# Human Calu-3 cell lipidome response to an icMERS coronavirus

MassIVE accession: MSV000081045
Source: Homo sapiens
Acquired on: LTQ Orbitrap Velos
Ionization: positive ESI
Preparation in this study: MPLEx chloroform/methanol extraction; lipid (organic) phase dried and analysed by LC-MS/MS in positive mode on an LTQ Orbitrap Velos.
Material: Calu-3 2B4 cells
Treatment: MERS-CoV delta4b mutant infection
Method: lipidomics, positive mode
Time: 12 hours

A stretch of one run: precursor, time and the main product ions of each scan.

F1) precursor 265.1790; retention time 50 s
{97.004, 38}
{109.054, 31}
{110.955, 52}
{121.060, 90}
{123.128, 51}
{125.093, 30}
{127.091, 41}
{136.942, 32}
{149.132, 36}
{153.055, 53}
{159.047, 33}
{165.146, 243}
{167.078, 51}
{168.071, 102}
{177.189, 88}
{181.089, 35}
{191.097, 63}
{193.092, 44}
{203.220, 38}
{206.113, 922}
{207.102, 44}
{209.027, 48}
{221.012, 71}
{247.279, 1000}
{248.192, 98}

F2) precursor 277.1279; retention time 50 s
{95.094, 66}
{111.084, 170}
{137.132, 60}
{151.184, 247}
{155.131, 71}
{163.183, 134}
{165.013, 90}
{172.142, 48}
{179.066, 94}
{203.191, 230}
{231.002, 173}
{233.193, 108}
{235.159, 183}
{236.887, 141}
{245.269, 67}
{249.149, 127}
{259.120, 1000}
{260.194, 159}

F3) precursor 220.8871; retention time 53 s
{124.937, 182}
{206.183, 96}
{220.887, 1000}

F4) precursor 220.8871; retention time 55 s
{109.079, 43}
{121.001, 41}
{124.840, 56}
{133.024, 87}
{161.119, 204}
{168.029, 74}
{175.213, 304}
{179.125, 36}
{180.039, 136}
{203.140, 1000}
{204.105, 96}

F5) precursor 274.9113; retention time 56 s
{129.130, 174}
{147.110, 54}
{149.124, 78}
{161.048, 42}
{162.089, 335}
{163.198, 207}
{167.218, 53}
{173.181, 88}
{189.177, 155}
{196.097, 139}
{197.252, 119}
{199.100, 216}
{208.859, 73}
{213.179, 142}
{215.105, 136}
{228.979, 226}
{230.892, 107}
{257.244, 1000}

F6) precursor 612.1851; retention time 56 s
{221.026, 51}
{222.109, 33}
{281.110, 75}
{328.697, 33}
{355.124, 475}
{356.182, 226}
{357.167, 1000}
{357.857, 42}
{372.258, 41}
{421.510, 37}
{451.016, 38}
{524.302, 35}
{527.089, 280}
{531.919, 93}
{550.587, 41}
{567.898, 58}
{568.931, 146}
{579.229, 48}
{582.578, 76}
{584.605, 59}
{593.793, 101}
{595.408, 121}
{599.006, 136}

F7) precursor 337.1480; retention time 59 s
{123.128, 224}
{153.143, 243}
{159.003, 147}
{164.955, 184}
{190.893, 162}
{206.945, 148}
{207.851, 246}
{224.047, 195}
{226.192, 328}
{241.240, 225}
{249.264, 109}
{250.048, 149}
{267.084, 151}
{268.768, 80}
{279.084, 1000}
{291.208, 164}
{292.830, 327}
{301.173, 164}
{307.333, 204}
{309.230, 163}
{311.052, 208}
{319.264, 872}
{320.182, 308}
{320.969, 186}

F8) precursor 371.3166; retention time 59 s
{128.940, 444}
{133.099, 52}
{147.021, 142}
{239.760, 47}
{241.300, 146}
{259.176, 928}
{260.196, 37}
{283.168, 66}
{286.031, 31}
{287.049, 93}
{290.874, 50}
{294.354, 37}
{309.737, 99}
{311.221, 40}
{314.294, 48}
{327.232, 105}
{330.051, 69}
{353.214, 302}
{354.937, 1000}
{356.109, 154}

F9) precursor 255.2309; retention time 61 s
{107.057, 37}
{116.070, 31}
{127.068, 54}
{135.069, 58}
{148.959, 75}
{153.159, 48}
{154.916, 45}
{163.176, 39}
{171.148, 60}
{177.176, 70}
{181.045, 67}
{191.081, 126}
{194.929, 337}
{197.107, 65}
{209.046, 35}
{213.012, 56}
{219.081, 269}
{223.112, 94}
{225.078, 55}
{228.077, 68}
{237.217, 1000}
{238.237, 74}
{239.250, 32}

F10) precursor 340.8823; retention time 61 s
{123.043, 41}
{125.028, 81}
{198.960, 84}
{201.142, 124}
{207.054, 93}
{211.075, 304}
{219.137, 45}
{252.230, 223}
{253.189, 106}
{256.170, 38}
{265.244, 100}
{267.270, 42}
{269.144, 186}
{281.009, 205}
{283.241, 298}
{283.930, 133}
{295.284, 50}
{298.067, 166}
{299.883, 77}
{305.262, 98}
{310.119, 92}
{313.283, 83}
{323.162, 1000}
{324.156, 361}
{325.389, 157}

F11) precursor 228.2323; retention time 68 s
{88.052, 260}
{102.091, 256}
{109.140, 343}
{110.078, 94}
{114.093, 55}
{127.870, 103}
{130.119, 83}
{135.969, 119}
{140.098, 215}
{168.151, 149}
{170.037, 124}
{174.201, 92}
{175.066, 559}
{182.194, 194}
{184.088, 106}
{186.162, 78}
{210.255, 1000}
{211.090, 909}

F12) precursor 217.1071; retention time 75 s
{97.107, 41}
{111.080, 103}
{129.087, 48}
{130.019, 82}
{147.110, 43}
{155.028, 1000}
{155.816, 52}
{157.010, 128}
{160.887, 72}
{171.179, 41}
{173.132, 747}
{174.185, 37}
{176.141, 54}
{193.011, 69}
{199.017, 626}
{200.131, 144}

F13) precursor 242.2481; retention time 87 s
{127.012, 163}
{135.119, 83}
{138.006, 115}
{157.114, 72}
{161.032, 72}
{167.136, 144}
{179.161, 222}
{181.088, 46}
{183.029, 383}
{185.091, 44}
{197.246, 120}
{197.887, 168}
{200.041, 156}
{201.083, 71}
{206.155, 46}
{214.189, 344}
{224.175, 1000}
{225.117, 720}
{225.762, 168}

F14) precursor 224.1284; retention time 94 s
{60.087, 94}
{135.980, 81}
{148.044, 116}
{165.210, 257}
{166.179, 441}
{166.995, 116}
{177.093, 221}
{179.016, 79}
{207.177, 1000}
{208.152, 507}

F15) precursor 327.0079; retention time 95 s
{174.973, 138}
{250.959, 1000}
{255.290, 36}
{266.954, 43}
{309.131, 134}

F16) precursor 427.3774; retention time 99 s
{111.027, 73}
{129.042, 162}
{147.018, 35}
{185.072, 85}
{269.208, 1000}
{287.184, 257}
{306.820, 43}
{315.339, 207}
{328.914, 156}
{367.421, 38}
{382.980, 74}
{384.746, 42}
{408.725, 110}
{410.285, 53}

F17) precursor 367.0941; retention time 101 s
{99.115, 84}
{193.206, 41}
{237.147, 56}
{268.155, 98}
{275.285, 139}
{280.074, 34}
{282.917, 33}
{306.892, 61}
{309.179, 1000}
{310.045, 68}
{311.238, 78}
{324.133, 62}
{325.944, 46}
{340.184, 357}
{341.205, 56}
{349.315, 366}

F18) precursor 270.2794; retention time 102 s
{88.066, 81}
{123.120, 231}
{128.834, 133}
{132.990, 62}
{139.144, 43}
{144.178, 100}
{146.079, 49}
{166.000, 81}
{168.003, 60}
{182.097, 31}
{183.109, 170}
{185.047, 66}
{197.008, 79}
{206.983, 34}
{210.010, 100}
{223.242, 66}
{224.237, 48}
{225.085, 112}
{227.157, 31}
{229.172, 45}
{237.130, 98}
{238.172, 88}
{242.070, 122}
{252.180, 1000}
{253.203, 490}
{254.009, 63}

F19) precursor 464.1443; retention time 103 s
{127.102, 67}
{202.910, 70}
{259.066, 43}
{377.295, 91}
{378.936, 116}
{383.132, 45}
{385.005, 68}
{404.837, 96}
{418.774, 60}
{420.076, 41}
{421.017, 49}
{422.119, 263}
{422.836, 99}
{429.326, 41}
{435.064, 70}
{445.864, 194}
{447.129, 1000}

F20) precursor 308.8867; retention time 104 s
{83.069, 57}
{108.963, 60}
{111.086, 98}
{117.058, 122}
{145.161, 32}
{150.066, 52}
{151.992, 58}
{165.070, 107}
{167.201, 147}
{175.118, 178}
{179.088, 95}
{192.158, 91}
{193.108, 31}
{197.107, 147}
{199.245, 71}
{204.130, 62}
{221.159, 53}
{223.869, 37}
{226.958, 96}
{246.136, 42}
{263.206, 146}
{264.977, 173}
{267.034, 251}
{273.177, 134}
{291.081, 1000}
{292.169, 118}

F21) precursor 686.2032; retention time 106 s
{251.867, 45}
{266.906, 108}
{287.092, 113}
{341.133, 340}
{342.962, 39}
{355.093, 369}
{356.209, 133}
{357.140, 368}
{429.212, 572}
{430.167, 1000}
{431.159, 650}
{445.405, 117}
{456.877, 41}
{518.431, 205}
{565.499, 126}
{588.529, 120}
{601.095, 64}
{623.039, 74}
{625.727, 39}
{628.714, 41}
{642.071, 103}
{644.155, 162}
{650.071, 54}
{661.010, 78}
{664.768, 232}
{668.069, 74}
{669.043, 32}

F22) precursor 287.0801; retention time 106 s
{83.018, 75}
{124.130, 46}
{125.105, 35}
{128.908, 159}
{142.920, 50}
{164.953, 114}
{177.060, 676}
{187.001, 204}
{189.240, 46}
{196.959, 36}
{203.015, 59}
{213.202, 56}
{215.192, 35}
{223.152, 109}
{225.081, 216}
{227.049, 150}
{230.183, 38}
{231.025, 34}
{241.986, 100}
{244.132, 95}
{245.109, 344}
{259.087, 49}
{269.203, 1000}
{269.905, 53}

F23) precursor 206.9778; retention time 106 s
{94.916, 84}
{109.078, 94}
{111.064, 81}
{132.969, 48}
{138.932, 51}
{161.143, 306}
{163.177, 159}
{165.201, 408}
{166.092, 358}
{166.855, 50}
{178.074, 91}
{179.094, 159}
{189.112, 1000}

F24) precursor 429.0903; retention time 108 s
{185.013, 32}
{208.912, 93}
{225.129, 35}
{271.167, 68}
{289.077, 38}
{318.987, 1000}
{320.070, 48}
{340.167, 108}
{341.009, 992}
{342.126, 32}
{359.136, 191}
{365.903, 54}
{371.064, 53}
{382.269, 81}
{384.813, 117}
{387.779, 33}
{393.047, 32}
{411.191, 55}
{412.192, 92}

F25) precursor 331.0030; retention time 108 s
{119.018, 58}
{138.962, 53}
{142.842, 85}
{164.870, 42}
{173.015, 96}
{177.036, 141}
{183.035, 128}
{184.936, 54}
{207.026, 182}
{219.158, 162}
{230.030, 41}
{239.115, 52}
{243.948, 54}
{246.217, 34}
{247.087, 109}
{253.040, 1000}
{254.063, 31}
{255.054, 478}
{257.217, 90}
{258.173, 75}
{270.918, 101}
{272.975, 138}
{274.171, 45}
{285.873, 65}
{286.980, 53}
{290.709, 30}
{313.126, 292}
{314.301, 238}

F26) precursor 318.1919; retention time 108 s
{83.120, 124}
{112.951, 137}
{157.095, 238}
{165.120, 260}
{173.224, 99}
{194.155, 66}
{199.246, 71}
{209.173, 145}
{217.168, 128}
{228.098, 84}
{243.159, 66}
{244.259, 77}
{257.970, 169}
{259.056, 100}
{260.061, 175}
{261.032, 84}
{271.316, 230}
{274.194, 315}
{277.064, 397}
{288.243, 230}
{301.228, 1000}

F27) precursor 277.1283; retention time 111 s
{111.057, 52}
{127.005, 95}
{129.936, 122}
{142.936, 168}
{148.911, 87}
{151.095, 144}
{160.173, 266}
{163.208, 44}
{164.845, 192}
{166.918, 55}
{170.046, 203}
{181.152, 115}
{193.092, 96}
{203.175, 551}
{205.108, 75}
{215.260, 132}
{218.009, 132}
{219.163, 191}
{220.058, 83}
{230.220, 57}
{231.050, 318}
{232.814, 145}
{241.263, 166}
{245.086, 203}
{258.992, 1000}
{260.097, 801}

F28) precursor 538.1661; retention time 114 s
{281.017, 204}
{282.060, 86}
{283.073, 229}
{403.924, 41}
{408.875, 32}
{415.341, 30}
{495.202, 48}
{502.601, 31}
{505.087, 343}
{520.165, 219}
{521.131, 1000}

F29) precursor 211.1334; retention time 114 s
{78.968, 32}
{105.125, 43}
{123.051, 137}
{125.061, 61}
{137.142, 104}
{138.944, 50}
{141.073, 58}
{147.081, 97}
{151.108, 159}
{157.051, 115}
{165.141, 407}
{169.069, 149}
{171.044, 105}
{175.151, 201}
{183.037, 65}
{193.062, 1000}
{194.151, 92}
{195.096, 51}

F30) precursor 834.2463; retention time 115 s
{230.117, 40}
{267.069, 46}
{281.087, 156}
{282.084, 50}
{355.088, 146}
{356.132, 321}
{357.086, 115}
{359.140, 145}
{440.463, 45}
{505.160, 111}
{594.795, 132}
{595.807, 51}
{627.527, 48}
{649.548, 160}
{692.279, 151}
{719.932, 34}
{733.151, 143}
{747.573, 1000}
{790.067, 234}
{815.812, 121}
{818.183, 89}
{825.518, 135}

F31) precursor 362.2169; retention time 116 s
{96.857, 165}
{123.096, 40}
{126.990, 43}
{187.030, 51}
{207.091, 44}
{257.262, 80}
{260.891, 247}
{275.101, 67}
{280.890, 146}
{299.355, 180}
{304.085, 250}
{318.323, 90}
{318.955, 529}
{321.047, 74}
{327.405, 121}
{343.852, 242}
{345.048, 1000}

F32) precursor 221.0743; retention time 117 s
{109.032, 48}
{110.847, 68}
{162.101, 84}
{164.149, 58}
{179.860, 267}
{193.199, 227}
{197.007, 41}
{203.089, 1000}
{204.866, 66}

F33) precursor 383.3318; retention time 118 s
{133.127, 77}
{137.095, 194}
{140.970, 87}
{147.011, 54}
{157.172, 159}
{191.130, 167}
{199.006, 66}
{230.291, 73}
{243.268, 106}
{267.257, 85}
{267.893, 68}
{278.875, 61}
{281.297, 80}
{295.254, 105}
{298.177, 109}
{299.139, 126}
{300.927, 290}
{319.385, 38}
{320.832, 47}
{322.900, 1000}
{323.985, 32}
{327.015, 97}
{328.173, 51}
{339.278, 192}
{342.930, 204}
{351.198, 148}
{355.441, 109}
{357.090, 90}
{365.021, 888}
{366.017, 453}

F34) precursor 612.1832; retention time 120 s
{156.108, 41}
{224.042, 35}
{355.112, 383}
{356.152, 502}
{357.135, 1000}
{368.210, 51}
{371.121, 35}
{373.050, 120}
{450.851, 38}
{493.055, 36}
{494.115, 31}
{531.484, 48}
{552.489, 37}
{568.959, 87}
{579.164, 98}
{595.063, 64}
{595.952, 59}
{601.754, 34}

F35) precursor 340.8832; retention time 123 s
{97.090, 58}
{139.161, 82}
{147.073, 140}
{150.123, 106}
{183.003, 54}
{185.098, 47}
{205.208, 56}
{207.025, 81}
{220.962, 336}
{223.038, 37}
{224.965, 97}
{241.074, 34}
{267.064, 133}
{277.177, 34}
{281.144, 255}
{298.821, 36}
{303.126, 61}
{323.014, 1000}
{324.111, 105}

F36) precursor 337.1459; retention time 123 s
{95.010, 117}
{126.013, 88}
{135.127, 137}
{151.053, 94}
{163.167, 226}
{164.945, 119}
{225.134, 122}
{235.263, 96}
{245.248, 143}
{247.079, 210}
{258.837, 47}
{277.103, 289}
{279.169, 367}
{281.184, 98}
{293.244, 54}
{295.043, 112}
{319.284, 1000}
{319.972, 167}

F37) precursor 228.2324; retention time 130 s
{95.014, 171}
{109.946, 95}
{115.989, 147}
{131.040, 100}
{137.016, 121}
{144.059, 179}
{158.009, 171}
{169.090, 75}
{170.223, 162}
{172.192, 468}
{175.135, 235}
{193.122, 426}
{199.094, 104}
{210.090, 976}
{211.057, 1000}

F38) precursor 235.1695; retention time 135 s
{121.045, 120}
{128.948, 281}
{130.989, 50}
{136.958, 78}
{147.002, 105}
{151.003, 98}
{166.914, 51}
{169.161, 35}
{175.064, 31}
{179.093, 1000}
{189.149, 472}
{199.059, 43}
{207.118, 63}
{217.157, 723}
{226.835, 70}

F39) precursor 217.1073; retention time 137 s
{111.044, 99}
{155.070, 379}
{173.081, 267}
{199.097, 42}
{217.107, 1000}

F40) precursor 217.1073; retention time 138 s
{89.083, 53}
{110.914, 239}
{129.118, 226}
{130.032, 68}
{155.044, 987}
{155.989, 58}
{173.043, 1000}
{176.016, 57}
{183.117, 49}
{189.185, 44}
{199.009, 978}
{200.027, 62}
{201.081, 47}
